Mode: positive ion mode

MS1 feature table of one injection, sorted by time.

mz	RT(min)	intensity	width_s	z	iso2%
123.059	1.45	8.1e0	6	-	-
601.086	1.46	8.1e0	6	-	-
450.995	1.47	3.0e1	4	-	-
113.026	1.47	3.0e1	5	-	-
228.053	1.47	1.7e1	3	-	-
175.125	1.47	1.0e1	4	-	-
203.068	1.47	8.6e0	4	-	-
125.027	1.48	3.6e1	2	-	-
227.022	1.48	2.6e1	4	-	-
148.065	1.48	2.1e1	7	-	-
134.044	1.48	1.1e1	11	-	-
245.000	1.48	7.6e0	4	-	-
363.549	1.49	1.0e1	3	-	-
147.032	1.50	2.9e1	4	-	-
394.997	1.50	2.4e1	4	-	-
293.576	1.50	1.8e1	2	-	-
116.069	1.50	9.1e0	5	-	-
118.086	1.50	7.1e0	6	-	-
175.027	1.51	2.1e1	3	-	-
115.041	1.51	1.2e1	5	-	-
229.161	1.52	3.5e1	6	-	-
185.951	1.52	8.2e0	2	-	-
101.024	1.52	6.1e0	3	-	-
106.049	1.54	3.0e0	2	-	-
113.966	1.55	2.6e1	7	-	-
258.131	1.55	5.1e0	6	-	-
114.978	1.55	5.1e0	3	-	-
195.924	1.55	3.0e0	4	-	-
127.042	1.56	8.1e0	4	-	-
153.045	1.57	7.3e0	5	-	-
182.962	1.57	5.1e0	5	-	-
130.968	1.58	2.1e1	7	-	-
117.938	1.58	7.1e0	8	-	-
131.051	1.58	4.8e0	3	-	-
102.060	1.58	3.5e0	5	-	-
696.068	1.58	3.0e0	4	-	-
135.948	1.60	4.1e0	6	-	-
381.073	1.61	1.4e1	3	-	-
187.942	1.61	5.1e0	3	-	-
106.053	1.62	4.1e0	5	-	-
170.081	1.62	1.2e1	3	-	-
292.142	1.62	5.1e0	3	-	-
111.976	1.63	4.1e0	6	-	-
142.968	1.64	8.1e0	3	-	-
203.051	1.64	5.1e0	7	-	-
123.060	1.64	4.1e0	4	-	-
276.005	1.66	1.1e1	4	-	-
171.048	1.66	2.0e0	4	-	-
147.957	1.66	2.0e0	5	-	-
128.958	1.67	2.5e1	3	-	-
115.041	1.67	8.1e0	5	-	-
102.088	1.67	5.1e0	9	-	-
130.972	1.67	2.7e1	15	-	-
109.031	1.67	4.1e0	3	-	-
158.015	1.67	3.0e0	5	-	-
643.187	1.68	1.1e1	5	-	-
171.151	1.69	2.0e0	4	-	-
349.045	1.70	3.0e0	6	-	-
322.589	1.72	2.0e1	6	-	-
397.029	1.72	3.0e0	6	-	-
113.966	1.73	1.9e1	8	-	-
139.965	1.73	6.1e0	5	-	-
556.160	1.74	6.1e0	3	-	-
643.182	1.75	3.1e1	3	-	-
360.151	1.76	3.0e0	5	-	-
223.093	1.76	3.0e0	5	-	-
323.471	1.78	2.0e0	5	-	-
290.582	1.78	7.1e0	2	-	-
514.129	1.79	2.9e1	8	-	-
323.089	1.79	2.4e1	9	-	-
128.952	1.79	2.3e1	5	-	-
210.928	1.79	4.1e0	4	-	-
644.176	1.80	1.4e1	4	-	-
337.098	1.81	1.5e1	5	-	-
112.965	1.81	7.1e0	4	-	-
247.048	1.81	3.0e0	5	-	-
635.212	1.82	1.5e1	3	-	-
104.110	1.82	8.1e0	3	-	-
128.955	1.83	3.0e1	12	-	-
292.031	1.83	2.0e1	2	-	-
343.999	1.83	1.6e1	3	-	-
102.060	1.83	3.5e0	4	-	-
186.964	1.84	1.9e1	4	-	-
113.971	1.84	2.8e1	4	-	-
116.077	1.84	3.0e0	4	-	-
927.264	1.84	2.0e0	2	-	-
114.973	1.86	1.1e1	9	-	-
111.023	1.86	8.1e0	3	-	-
666.091	1.87	2.8e1	3	-	-
304.181	1.87	6.1e0	3	-	-
131.059	1.87	3.0e0	4	-	-
119.052	1.88	3.8e1	2	-	-
308.591	1.88	7.1e0	4	-	-
130.011	1.88	5.4e0	4	-	-
229.159	1.89	2.6e1	7	-	-
615.173	1.89	2.0e1	4	-	-
218.957	1.89	9.1e0	4	-	-
427.138	1.89	2.0e0	4	-	-
107.952	1.89	2.0e0	4	-	-
219.138	1.89	1.8e1	5	-	-
304.029	1.90	3.0e0	4	-	-
130.967	1.91	2.7e1	12	-	-
169.986	1.91	5.1e0	5	-	-
154.974	1.91	4.1e0	4	-	-
358.993	1.91	3.0e0	4	-	-
179.061	1.92	3.0e0	6	-	-
186.960	1.93	1.5e1	7	-	-
117.935	1.94	6.1e0	4	-	-
140.994	1.94	5.1e0	6	-	-
112.966	1.94	6.3e0	4	-	-
297.107	1.94	5.1e0	4	-	-
115.042	1.94	4.1e0	9	-	-
305.118	1.94	3.0e0	3	-	-
242.177	1.95	4.1e0	5	-	-
302.010	1.95	2.0e0	5	-	-
111.984	1.96	4.1e0	3	-	-
175.117	1.96	3.0e0	4	-	-
121.068	1.98	1.9e1	4	-	-
114.977	1.98	1.0e1	4	-	-
484.131	1.98	7.1e0	4	-	-
649.238	2.00	1.7e1	4	-	-
233.154	2.02	1.5e1	3	-	-
115.965	2.03	7.1e0	12	-	-
120.080	2.03	4.1e0	5	-	-
116.069	2.04	1.7e1	4	-	-
139.021	2.04	7.8e0	4	-	-
130.971	2.06	3.3e1	13	-	-
400.156	2.06	3.0e0	3	-	-
145.933	2.08	1.0e1	4	-	-
114.971	2.08	8.8e0	6	-	-
157.050	2.09	3.0e0	4	-	-
148.061	2.10	3.0e0	5	-	-
143.962	2.11	9.1e0	4	-	-
221.078	2.11	3.0e0	4	-	-
126.973	2.11	2.0e0	5	-	-
128.958	2.13	3.7e1	14	-	-
130.973	2.13	3.5e1	5	-	-
158.008	2.14	1.4e1	3	-	-
179.070	2.15	4.1e0	2	-	-
112.964	2.16	6.1e0	6	-	-
115.975	2.16	5.1e0	3	-	-
128.956	2.17	3.1e1	10	-	-
110.025	2.18	4.1e0	4	-	-
117.941	2.19	9.4e0	12	-	-
149.965	2.20	5.1e0	2	-	-
158.003	2.21	1.5e1	4	-	-
195.926	2.21	5.1e0	4	-	-
322.093	2.22	1.0e1	7	-	-
171.151	2.22	4.1e0	4	-	-
127.041	2.23	4.1e0	3	-	-
193.933	2.23	3.0e0	4	-	-
186.963	2.25	2.3e1	4	-	-
158.007	2.26	1.5e1	4	-	-
110.018	2.26	4.1e0	5	-	-
154.974	2.26	4.1e0	4	-	-
203.143	2.27	2.9e1	3	-	-
191.099	2.27	6.1e0	2	-	-
491.188	2.27	5.1e0	4	-	-
102.015	2.28	6.1e0	4	-	-
276.106	2.29	2.0e0	4	-	-
140.048	2.30	1.5e1	4	-	-
114.977	2.31	1.2e1	3	-	-
112.964	2.32	9.7e0	5	-	-
391.302	2.32	3.0e0	6	-	-
116.078	2.35	3.0e0	4	-	-
215.142	2.36	1.3e1	3	-	-
166.090	2.36	8.1e0	5	-	-
115.972	2.36	6.9e0	4	-	-
190.123	2.36	4.1e0	5	-	-
127.970	2.36	2.0e0	5	-	-
100.513	2.37	8.1e0	8	-	-
182.981	2.37	6.1e0	4	-	-
322.090	2.37	4.0e0	5	-	-
128.954	2.38	2.8e1	4	-	-
117.943	2.39	1.0e1	7	-	-
142.968	2.39	6.1e0	5	-	-
156.967	2.39	6.1e0	6	-	-
162.031	2.39	5.1e0	5	-	-
130.968	2.40	3.5e1	3	-	-
179.058	2.41	6.9e0	2	-	-
328.208	2.43	3.1e1	3	-	-
305.130	2.43	2.5e1	4	-	-
102.093	2.43	7.1e0	5	-	-
112.016	2.44	6.1e0	7	-	-
171.995	2.45	5.3e0	4	-	-
116.066	2.45	3.0e0	4	-	-
107.962	2.45	2.0e0	4	-	-
186.965	2.46	2.4e1	6	-	-
145.934	2.46	1.3e1	5	-	-
102.018	2.46	7.1e0	4	-	-
100.515	2.46	6.1e0	6	-	-
148.056	2.46	3.0e0	5	-	-
114.970	2.49	7.1e0	4	-	-
128.955	2.49	3.7e1	25	-	-
135.946	2.53	2.0e0	5	-	-
131.052	2.55	2.1e1	3	-	-
112.960	2.55	7.1e0	6	-	-
145.938	2.55	1.1e1	5	-	-
114.975	2.55	1.0e1	8	-	-
107.050	2.55	8.1e0	3	-	-
